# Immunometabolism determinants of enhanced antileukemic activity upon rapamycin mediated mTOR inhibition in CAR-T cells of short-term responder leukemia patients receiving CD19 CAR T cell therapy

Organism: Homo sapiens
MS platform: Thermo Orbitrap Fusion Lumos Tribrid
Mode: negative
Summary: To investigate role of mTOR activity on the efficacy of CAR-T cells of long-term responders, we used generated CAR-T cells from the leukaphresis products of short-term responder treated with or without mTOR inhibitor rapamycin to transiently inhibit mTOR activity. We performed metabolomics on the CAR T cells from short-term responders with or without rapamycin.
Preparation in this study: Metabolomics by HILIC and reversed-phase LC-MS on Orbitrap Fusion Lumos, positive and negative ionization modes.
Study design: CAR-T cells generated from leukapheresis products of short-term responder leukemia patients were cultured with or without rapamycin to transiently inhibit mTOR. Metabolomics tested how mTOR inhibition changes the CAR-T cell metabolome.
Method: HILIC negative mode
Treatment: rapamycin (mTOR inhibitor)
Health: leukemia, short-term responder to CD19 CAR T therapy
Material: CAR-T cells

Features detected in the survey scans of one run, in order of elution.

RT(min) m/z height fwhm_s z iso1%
8.43 350.8607 5.0e4 12 - -
8.43 336.8987 4.8e4 22 - -
8.43 216.8537 4.3e4 20 - -
8.44 208.9346 3.5e5 23 - -
8.44 272.8832 2.9e5 20 - -
8.44 210.9314 1.7e5 24 - -
8.44 273.8831 5.6e4 20 - -
8.44 250.9816 5.4e4 24 - -
8.45 178.0510 9.1e4 4 - -
8.45 144.9235 5.4e4 20 - -
8.46 100.9336 1.4e5 22 - -
8.46 115.9207 8.1e4 22 - -
8.47 273.9787 1.0e5 16 - -
8.47 112.9898 4.4e4 30 - -
8.48 287.9789 7.0e4 24 - -
8.49 480.3102 6.1e4 4 1 28
8.50 190.0544 7.2e4 4 - -
8.50 287.9792 6.1e4 3 - -
8.51 759.5197 1.9e5 5 1 52
8.52 152.0023 2.7e5 6 - -
8.52 341.9661 1.1e5 6 1 19
8.53 290.9688 3.3e5 6 1 10
8.53 788.5462 1.9e5 5 1 44
8.53 330.0694 6.2e4 4 - -
8.53 196.0285 5.6e4 5 - -
8.53 285.8879 4.6e4 7 - -
8.53 271.9630 4.1e4 4 - -
8.54 160.9356 2.7e5 8 - -
8.54 161.9136 1.3e5 4 - -
8.55 213.8799 1.2e5 3 - -
8.55 215.8768 4.1e4 6 - -
8.56 194.9059 4.3e5 3 - -
8.56 168.8362 3.1e5 3 - -
8.56 172.8306 2.6e5 3 - -
8.56 236.9529 1.7e5 3 - -
8.56 171.8316 1.1e5 4 - -
8.56 119.9470 1.0e5 3 - -
8.56 329.1527 9.5e4 3 1 16
8.56 193.8155 9.2e4 2 - -
8.56 245.1031 7.4e4 60 - -
